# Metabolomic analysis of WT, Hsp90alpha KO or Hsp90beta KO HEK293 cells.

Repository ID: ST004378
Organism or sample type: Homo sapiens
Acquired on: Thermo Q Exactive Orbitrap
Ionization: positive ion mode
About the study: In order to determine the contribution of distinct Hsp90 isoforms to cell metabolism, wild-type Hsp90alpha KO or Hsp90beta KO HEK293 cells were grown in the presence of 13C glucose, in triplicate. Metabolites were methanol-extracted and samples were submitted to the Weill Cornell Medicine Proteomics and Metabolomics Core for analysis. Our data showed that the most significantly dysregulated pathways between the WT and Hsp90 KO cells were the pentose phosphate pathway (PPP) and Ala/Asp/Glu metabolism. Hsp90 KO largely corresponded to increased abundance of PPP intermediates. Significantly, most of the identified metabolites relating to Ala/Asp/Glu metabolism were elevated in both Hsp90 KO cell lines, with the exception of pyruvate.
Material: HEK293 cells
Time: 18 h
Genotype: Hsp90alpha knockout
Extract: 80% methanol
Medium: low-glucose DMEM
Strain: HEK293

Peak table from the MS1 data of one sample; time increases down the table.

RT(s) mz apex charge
413 185.092 3.0e4 -
413 183.061 2.9e4 -
413 94.065 2.9e4 -
414 95.060 3.9e5 -
414 209.092 3.1e5 1
414 332.096 1.4e5 -
414 294.080 1.1e5 -
414 257.074 6.8e4 -
414 275.123 5.0e4 -
414 291.639 3.6e4 -
414 173.092 3.1e4 -
414 164.143 3.1e4 -
414 250.050 3.1e4 -
414 581.169 2.9e4 -
416 340.067 7.4e4 -
416 327.077 5.2e4 -
416 362.058 4.6e4 -
416 226.047 4.6e4 -
416 462.199 4.2e4 -
416 174.112 3.9e4 -
416 146.019 3.7e4 -
416 475.169 2.9e4 -
417 505.174 1.9e5 1
417 359.178 1.5e5 -
417 161.165 9.9e4 -
417 312.060 5.1e4 -
417 646.216 5.0e4 -
417 280.055 4.1e4 -
417 181.024 4.0e4 -
417 132.056 3.6e4 -
418 269.087 3.9e5 1
418 499.156 2.3e5 1
418 453.187 7.5e4 -
418 740.248 7.1e4 -
418 718.266 6.4e4 -
418 118.122 6.3e4 -
418 243.097 6.2e4 -
418 283.113 5.1e4 -
418 696.284 4.8e4 -
418 476.167 4.6e4 -
